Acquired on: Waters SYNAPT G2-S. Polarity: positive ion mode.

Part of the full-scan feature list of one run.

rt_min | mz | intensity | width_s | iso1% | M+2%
6.82 | 150.908 | 1.6e2 | 4 | - | -
6.84 | 639.924 | 3.1e2 | 5 | - | -
6.84 | 117.954 | 2.0e2 | 12 | - | -
6.84 | 277.082 | 1.8e2 | 6 | - | -
6.85 | 640.325 | 3.3e2 | 2 | - | -
6.85 | 506.769 | 2.9e2 | 6 | - | -
6.85 | 140.062 | 2.1e2 | 10 | - | -
6.86 | 247.881 | 2.2e2 | 20 | - | -
6.86 | 396.525 | 1.5e2 | 3 | - | -
6.87 | 280.084 | 5.6e2 | 14 | - | -
6.87 | 533.612 | 3.7e2 | 3 | - | -
6.88 | 194.109 | 3.4e2 | 12 | - | -
6.88 | 158.090 | 2.2e2 | 8 | - | -
6.89 | 640.522 | 4.2e2 | 4 | - | -
6.89 | 184.878 | 3.4e2 | 6 | - | -
6.89 | 217.849 | 2.2e2 | 10 | - | -
6.89 | 275.878 | 1.5e2 | 5 | - | -
6.89 | 231.110 | 1.8e2 | 3 | - | -
6.89 | 181.977 | 1.5e2 | 26 | - | -
6.90 | 533.770 | 3.1e2 | 5 | - | -
6.90 | 149.017 | 2.6e2 | 8 | - | -
6.90 | 114.966 | 2.3e2 | 10 | - | -
6.90 | 193.921 | 2.1e2 | 5 | - | -
6.90 | 497.214 | 2.1e2 | 8 | - | -
6.92 | 171.142 | 2.8e2 | 5 | - | -
6.95 | 170.090 | 1.2e2 | 7 | - | -
6.96 | 476.284 | 5.1e2 | 16 | - | -
6.96 | 182.953 | 2.1e2 | 9 | - | -
6.96 | 223.896 | 2.1e2 | 5 | - | -
6.97 | 214.907 | 5.0e2 | 5 | - | -
6.97 | 219.046 | 2.2e2 | 6 | - | -
6.98 | 156.955 | 4.4e2 | 5 | - | -
6.98 | 371.019 | 3.6e2 | 13 | - | -
6.98 | 348.055 | 2.4e2 | 5 | - | -
6.98 | 481.241 | 2.3e2 | 4 | - | -
6.98 | 199.085 | 2.0e2 | 10 | - | -
6.99 | 525.265 | 5.1e2 | 5 | - | -
6.99 | 259.140 | 4.4e2 | 9 | - | -
7.00 | 230.880 | 3.0e2 | 4 | - | -
7.00 | 217.097 | 5.0e2 | 9 | - | -
7.00 | 136.056 | 5.0e2 | 15 | - | -
7.02 | 301.062 | 3.0e2 | 22 | - | -
7.03 | 100.953 | 4.6e2 | 33 | - | -
7.09 | 102.009 | 3.6e2 | 16 | - | -
7.19 | 236.928 | 4.5e2 | 15 | - | -
11.32 | 88.006 | 4.4e2 | 14 | - | -
11.35 | 251.168 | 4.8e2 | 6 | - | -
11.41 | 117.962 | 4.0e2 | 3 | - | -
11.42 | 293.214 | 3.4e2 | 26 | - | -
11.42 | 273.171 | 3.1e2 | 6 | - | -
11.45 | 209.194 | 4.1e2 | 48 | - | -
11.49 | 143.961 | 5.0e2 | 35 | - | -
11.49 | 165.993 | 4.6e2 | 63 | - | -
11.49 | 102.956 | 3.6e2 | 39 | - | -
11.49 | 263.203 | 3.2e2 | 11 | - | -
11.56 | 245.884 | 3.3e2 | 29 | - | -
11.58 | 479.280 | 4.7e2 | 79 | - | -
11.62 | 118.067 | 4.9e2 | 55 | - | -
11.62 | 341.306 | 4.7e2 | 9 | - | -
11.65 | 458.296 | 3.7e2 | 11 | - | -
11.71 | 267.176 | 5.2e2 | 18 | - | -
11.71 | 90.508 | 4.4e2 | 22 | - | -
11.71 | 832.516 | 3.7e2 | 25 | - | -
11.71 | 579.332 | 3.3e2 | 52 | - | -
11.71 | 113.966 | 3.2e2 | 12 | - | -
11.71 | 551.299 | 2.9e2 | 31 | - | -
11.74 | 629.547 | 5.0e2 | 16 | - | -
11.74 | 760.474 | 4.4e2 | 28 | - | -
11.77 | 495.240 | 5.4e2 | 31 | - | -
11.77 | 209.156 | 4.9e2 | 33 | - | -
11.77 | 840.648 | 2.9e2 | 37 | - | -
11.77 | 849.540 | 2.7e2 | 13 | - | -
11.77 | 556.285 | 2.4e2 | 24 | - | -
11.80 | 565.361 | 4.9e2 | 14 | - | -
11.80 | 277.220 | 4.0e2 | 13 | - | -
11.80 | 123.119 | 2.6e2 | 54 | - | -
11.84 | 561.236 | 4.3e2 | 27 | - | -
11.84 | 541.276 | 3.7e2 | 34 | - | -
11.84 | 313.240 | 3.1e2 | 26 | - | -
11.87 | 979.406 | 3.2e2 | 13 | - | -
11.87 | 824.330 | 2.6e2 | 24 | - | -
11.92 | 358.206 | 4.2e2 | 22 | - | -
11.92 | 565.320 | 3.3e2 | 25 | - | -
11.96 | 276.057 | 5.3e2 | 30 | - | -
11.96 | 225.115 | 5.1e2 | 41 | - | -
11.96 | 523.265 | 4.6e2 | 42 | - | -
11.96 | 95.087 | 4.5e2 | 38 | - | -
11.96 | 356.303 | 4.3e2 | 39 | - | -
11.96 | 121.103 | 3.7e2 | 17 | - | -
11.96 | 716.444 | 3.1e2 | 13 | - | -
11.96 | 149.135 | 2.2e2 | 11 | - | -
11.99 | 313.149 | 4.7e2 | 24 | - | -
11.99 | 199.075 | 4.5e2 | 30 | - | -
11.99 | 263.240 | 3.0e2 | 30 | - | -
11.99 | 282.282 | 2.4e2 | 8 | - | -
12.02 | 269.213 | 4.9e2 | 31 | - | -
12.02 | 278.053 | 4.0e2 | 8 | - | -
12.02 | 611.355 | 1.9e2 | 18 | - | -
12.06 | 177.094 | 5.4e2 | 24 | - | -
12.06 | 593.343 | 4.0e2 | 34 | - | -
12.06 | 583.332 | 3.5e2 | 66 | - | -
12.06 | 941.689 | 2.3e2 | 16 | - | -
12.06 | 158.100 | 2.2e2 | 24 | - | -
12.11 | 219.178 | 5.6e2 | 13 | - | -
12.11 | 96.963 | 4.5e2 | 40 | - | -
12.11 | 161.135 | 2.1e2 | 9 | - | -
12.18 | 277.218 | 4.8e2 | 38 | - | -
12.21 | 550.438 | 5.4e2 | 30 | - | -
12.21 | 797.588 | 3.7e2 | 19 | - | -
12.21 | 691.506 | 3.4e2 | 18 | - | -
12.21 | 773.592 | 3.2e2 | 22 | - | -
12.21 | 591.361 | 3.0e2 | 28 | - | -
12.21 | 219.213 | 2.5e2 | 34 | - | -
12.21 | 605.328 | 2.0e2 | 13 | - | -
12.24 | 593.140 | 5.5e2 | 17 | - | -
12.24 | 945.732 | 4.9e2 | 11 | - | -
12.24 | 635.496 | 4.1e2 | 49 | - | -
12.24 | 939.682 | 3.4e2 | 18 | - | -
12.24 | 773.556 | 3.2e2 | 15 | - | -
12.24 | 237.225 | 3.1e2 | 34 | - | -
12.24 | 655.390 | 2.7e2 | 20 | - | -
12.24 | 273.172 | 2.3e2 | 30 | - | -
12.24 | 451.174 | 2.1e2 | 15 | - | -
12.24 | 623.338 | 2.0e2 | 10 | - | -
12.28 | 622.344 | 5.6e2 | 32 | - | -
12.28 | 619.525 | 4.8e2 | 26 | - | -
12.28 | 255.235 | 4.8e2 | 22 | - | -
12.28 | 134.073 | 3.6e2 | 11 | - | -
12.28 | 773.545 | 3.4e2 | 19 | - | -
12.28 | 191.145 | 2.6e2 | 26 | - | -
12.28 | 217.110 | 2.4e2 | 24 | - | -
12.33 | 790.571 | 5.1e2 | 49 | - | -
12.33 | 228.273 | 4.0e2 | 26 | - | -
12.33 | 285.096 | 2.7e2 | 28 | - | -
12.33 | 435.205 | 2.3e2 | 20 | - | -
12.36 | 457.299 | 3.9e2 | 28 | - | -
12.36 | 529.382 | 3.5e2 | 24 | - | -
12.36 | 580.537 | 3.4e2 | 15 | - | -
12.36 | 705.515 | 3.1e2 | 26 | - | -
12.36 | 635.387 | 3.0e2 | 26 | - | -
12.36 | 909.737 | 2.5e2 | 16 | - | -
12.40 | 265.256 | 5.3e2 | 76 | - | -
12.40 | 854.593 | 4.8e2 | 19 | - | -
12.40 | 397.301 | 4.4e2 | 34 | - | -
12.40 | 369.132 | 4.0e2 | 19 | - | -
12.40 | 599.510 | 2.8e2 | 23 | - | -
12.40 | 967.717 | 2.4e2 | 24 | - | -
12.43 | 109.103 | 3.7e2 | 38 | - | -
12.43 | 95.087 | 3.5e2 | 15 | - | -
12.43 | 696.588 | 3.4e2 | 23 | - | -
12.43 | 547.333 | 3.4e2 | 9 | - | -
12.43 | 81.072 | 3.2e2 | 15 | - | -
12.46 | 747.549 | 3.9e2 | 34 | - | -
12.46 | 750.634 | 3.9e2 | 13 | - | -
12.46 | 659.480 | 3.5e2 | 13 | - | -
12.46 | 862.640 | 3.5e2 | 17 | - | -
12.46 | 855.640 | 2.4e2 | 15 | - | -
12.50 | 291.234 | 5.0e2 | 21 | - | -
12.50 | 705.509 | 4.5e2 | 23 | - | -
12.50 | 255.214 | 4.1e2 | 36 | - | -
12.50 | 885.674 | 3.8e2 | 11 | - | -
12.50 | 774.577 | 3.3e2 | 15 | - | -
12.50 | 523.309 | 3.2e2 | 21 | - | -
12.50 | 663.461 | 3.1e2 | 24 | - | -
12.50 | 509.375 | 3.0e2 | 32 | - | -
12.55 | 573.410 | 4.9e2 | 9 | - | -
12.55 | 629.556 | 4.4e2 | 31 | - | -
12.55 | 269.252 | 3.7e2 | 13 | - | -
12.55 | 720.544 | 3.5e2 | 17 | - | -
12.55 | 237.188 | 2.6e2 | 24 | - | -
12.58 | 485.353 | 5.6e2 | 21 | - | -
12.58 | 925.721 | 5.5e2 | 40 | - | -
12.58 | 315.180 | 4.6e2 | 17 | - | -
12.58 | 839.604 | 4.4e2 | 21 | 85 | -
12.58 | 329.192 | 4.2e2 | 19 | - | -
12.58 | 622.554 | 2.0e2 | 13 | - | -
12.62 | 897.681 | 5.2e2 | 13 | - | -
12.62 | 273.225 | 5.0e2 | 29 | - | -
12.62 | 761.580 | 4.9e2 | 25 | - | -
12.62 | 283.228 | 4.7e2 | 26 | - | -
12.62 | 930.762 | 4.4e2 | 30 | - | -
12.62 | 533.426 | 4.1e2 | 17 | - | -
12.62 | 247.245 | 2.6e2 | 15 | - | -
12.65 | 458.352 | 4.0e2 | 26 | - | -
12.65 | 158.100 | 3.0e2 | 15 | - | -
12.68 | 692.502 | 5.2e2 | 23 | - | -
12.68 | 927.710 | 5.2e2 | 34 | - | -
12.68 | 883.715 | 3.6e2 | 21 | - | -
12.68 | 757.605 | 3.2e2 | 17 | - | -
12.68 | 813.617 | 3.2e2 | 27 | - | -
12.72 | 747.560 | 5.6e2 | 11 | - | -
12.72 | 797.622 | 5.4e2 | 29 | - | -
12.72 | 117.962 | 5.2e2 | 29 | - | -
12.72 | 231.141 | 4.2e2 | 15 | - | -
12.72 | 606.478 | 3.7e2 | 36 | - | -
12.72 | 881.699 | 3.5e2 | 32 | - | -
12.72 | 823.612 | 3.2e2 | 27 | - | -
12.72 | 772.625 | 2.7e2 | 11 | - | -
12.77 | 103.958 | 4.6e2 | 54 | - | -
12.77 | 900.711 | 4.2e2 | 32 | - | -
